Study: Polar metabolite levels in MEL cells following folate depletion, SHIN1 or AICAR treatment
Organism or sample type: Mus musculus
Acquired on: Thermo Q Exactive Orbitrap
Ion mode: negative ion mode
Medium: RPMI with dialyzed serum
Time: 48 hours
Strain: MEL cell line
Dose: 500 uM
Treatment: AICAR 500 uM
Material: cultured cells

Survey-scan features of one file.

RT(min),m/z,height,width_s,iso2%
7.78,218.035,3.2e7,18,-
7.78,206.030,4.4e6,25,-
7.78,75.009,2.7e6,14,-
7.78,350.073,2.5e6,21,-
7.82,94.980,4.9e6,41,-
7.86,87.020,3.7e6,7,-
7.86,320.043,2.3e6,16,-
7.86,275.040,1.4e6,18,-
7.90,233.030,3.3e6,14,-
7.90,347.042,1.3e6,11,-
7.97,330.046,1.1e7,16,2
7.97,190.035,7.2e6,27,-
8.01,130.014,6.3e6,25,-
8.05,128.983,1.6e6,9,-
8.05,228.998,1.1e6,18,-
8.09,261.025,1.4e7,16,2
8.09,287.021,3.9e6,14,-
8.12,88.004,1.2e7,11,-
8.12,129.019,5.4e6,14,-
8.12,202.035,2.9e6,48,-
8.12,115.003,2.7e6,16,-
8.12,161.009,1.5e6,25,-
8.12,170.993,1.5e6,14,-
8.12,173.001,1.5e6,14,-
8.12,405.048,1.4e6,14,-
8.12,204.015,1.4e6,16,-
8.12,323.042,1.2e6,16,-
8.16,173.009,2.9e8,16,1
8.16,317.032,2.5e7,11,3
8.16,316.035,5.9e6,11,-
8.16,345.027,3.3e6,9,-
8.16,124.988,3.0e6,16,-
8.16,248.045,2.5e6,21,-
8.16,99.009,2.4e6,21,-
8.16,287.051,1.9e6,14,11
8.16,116.983,1.8e6,21,-
8.16,403.555,1.7e6,16,-
8.16,127.003,1.6e6,16,-
8.16,133.014,1.4e6,18,-
8.16,369.007,1.2e6,11,-
8.16,239.003,1.2e6,14,-
8.16,355.011,1.1e6,11,-
8.20,142.998,1.8e7,16,1
8.20,307.047,1.6e7,14,2
8.20,249.042,1.1e7,21,-
8.20,154.998,5.8e6,30,-
8.20,219.031,5.7e6,7,-
8.20,306.051,3.8e6,16,-
8.20,335.042,2.6e6,14,-
8.20,128.983,2.5e6,11,-
8.20,277.037,1.9e6,16,-
8.20,170.052,1.8e6,11,-
8.20,173.002,1.7e6,14,-
8.20,173.015,1.3e6,14,-
8.20,351.002,1.2e6,14,-
8.20,164.038,1.2e6,11,-
8.28,201.051,1.3e7,14,-
8.31,163.025,2.5e7,18,1
8.31,103.003,5.5e6,20,-
8.31,157.012,1.4e6,9,-
8.31,309.063,1.4e6,16,-
8.35,75.009,1.1e7,9,-
8.35,135.014,3.0e6,16,-
8.39,278.056,1.2e8,20,-
8.39,165.040,1.4e7,14,-
8.39,135.018,2.6e6,14,-
8.39,391.000,2.4e6,16,-
8.39,279.040,2.4e6,18,-
8.39,135.001,1.8e6,9,-
8.43,135.030,4.0e9,14,1
8.43,279.052,4.7e8,20,2
8.43,271.066,5.1e7,11,3
8.43,313.023,3.8e7,14,3
8.43,75.009,2.1e7,9,-
8.43,293.048,1.4e7,16,-
8.43,245.043,5.8e6,11,-
8.43,96.969,2.5e6,11,-
8.43,318.083,1.7e6,61,-
8.43,309.023,1.3e6,11,-
8.47,431.049,3.0e7,11,-
8.47,295.012,2.8e7,11,-
8.47,135.024,2.3e7,16,-
8.47,135.034,1.9e7,14,-
8.47,117.019,1.2e7,14,-
8.47,135.037,9.6e6,14,-
8.47,135.022,9.5e6,18,-
8.47,89.024,9.0e6,16,-
8.47,105.019,8.8e6,16,-
8.47,135.070,5.3e6,9,-
8.47,135.021,4.5e6,16,-
8.47,135.040,3.6e6,9,-
8.50,134.989,4.7e6,9,-
8.50,135.042,1.8e6,11,-
8.50,249.025,1.1e6,16,-
8.54,281.051,3.4e7,11,-
8.54,315.056,3.0e6,9,-
8.54,192.988,1.3e6,7,-
8.62,145.014,9.6e8,11,1
8.62,115.003,2.3e7,14,-
8.62,105.019,1.4e7,18,-
8.62,96.970,1.3e7,16,-
8.62,136.033,1.0e7,7,-
8.62,214.996,5.3e6,11,-
8.62,98.967,5.2e6,16,-
8.62,144.006,2.8e6,16,-
8.62,288.040,1.9e6,14,-
8.62,216.993,1.8e6,11,-
8.65,291.035,2.8e7,11,3
8.65,180.991,1.6e7,11,30
8.65,191.019,1.5e7,14,-
8.65,129.019,1.0e7,14,-
8.65,145.020,5.9e6,11,-
8.65,289.037,5.2e6,14,-
8.65,87.009,4.4e6,16,-
8.65,71.014,2.8e6,23,-
8.65,144.967,1.6e6,11,-
8.65,145.023,1.5e6,9,-
8.65,190.035,1.2e6,14,-
8.65,383.046,1.2e6,7,-
8.65,202.972,1.2e6,9,-
8.69,335.042,1.3e7,16,58
8.69,334.046,3.1e6,14,-
8.69,215.032,3.0e6,11,-
8.69,391.032,2.5e6,9,-
8.73,323.042,2.8e6,23,-
8.77,161.009,5.7e6,34,-
8.77,275.040,3.8e6,16,-
8.77,128.983,1.3e6,34,-
8.81,118.051,3.5e6,11,-
8.81,207.051,1.5e6,9,-
8.84,308.098,4.3e6,14,2
8.84,154.062,2.3e6,16,-
8.84,315.056,1.6e6,23,-
8.88,201.051,2.2e7,14,1
8.88,345.074,5.8e6,11,-
8.88,89.024,2.5e6,32,-
8.88,153.019,2.4e6,16,-
8.88,141.030,2.3e6,14,15
8.88,344.078,1.6e6,11,-
8.88,350.072,1.2e6,16,-
8.88,117.019,1.2e6,29,-
8.92,197.022,7.2e6,16,1
8.92,94.980,5.7e6,39,-
8.92,242.079,1.9e6,16,-
8.92,292.072,1.6e6,20,28
8.92,226.048,1.5e6,16,-
8.92,375.085,1.3e6,11,-
8.96,171.006,4.1e7,16,-
8.96,318.095,3.6e7,16,2
8.96,130.051,2.1e7,14,1
8.96,256.095,8.3e6,16,1
8.96,428.109,2.0e6,11,11
8.99,165.040,4.9e7,11,-
8.99,309.063,2.4e7,14,2
8.99,339.074,1.0e7,9,2
8.99,308.067,5.9e6,14,-
8.99,338.077,2.4e6,9,-
9.03,88.040,1.2e7,14,-
9.03,155.994,9.4e6,14,1
9.03,353.089,1.3e6,11,-
9.03,142.998,1.1e6,29,-
9.07,323.079,2.1e6,27,-
9.07,259.009,1.2e6,27,-
9.07,353.053,1.1e6,14,-
9.11,145.014,3.0e7,9,-
9.11,136.033,5.4e6,14,-
9.11,374.114,2.3e6,14,-
9.11,313.023,2.1e6,9,-
9.11,281.057,1.4e6,9,-
9.11,307.048,1.2e6,9,-
9.14,185.020,4.8e6,14,-
9.14,113.035,3.6e6,14,-
9.22,127.051,3.0e6,7,-
9.22,346.056,2.2e6,14,-
9.26,145.062,7.1e7,11,1
9.26,304.067,1.0e7,14,-
9.26,167.043,1.6e6,14,-
9.30,128.035,6.1e6,14,-
9.30,319.047,5.7e6,11,-
9.30,318.052,1.3e6,9,-
9.33,662.102,7.8e6,14,6
9.33,540.052,3.1e6,14,-
9.37,131.046,2.2e7,11,1
9.37,351.057,1.6e6,14,-
9.41,175.024,2.1e8,14,1
9.41,115.003,4.5e6,16,-
9.41,174.017,3.2e6,18,-
9.41,141.006,2.0e6,7,-
9.45,362.036,3.6e7,14,3
9.45,86.025,5.4e6,16,-
9.45,115.023,4.6e6,16,-
9.45,359.042,3.0e6,16,-
9.49,186.004,2.7e8,16,1
9.49,94.980,5.7e6,25,-
9.52,114.019,1.1e8,16,-
9.52,373.016,2.5e7,11,3
9.52,394.998,3.3e6,14,-
9.52,142.014,3.1e6,14,-
9.52,207.986,1.4e6,14,-
9.52,188.056,1.4e6,14,-
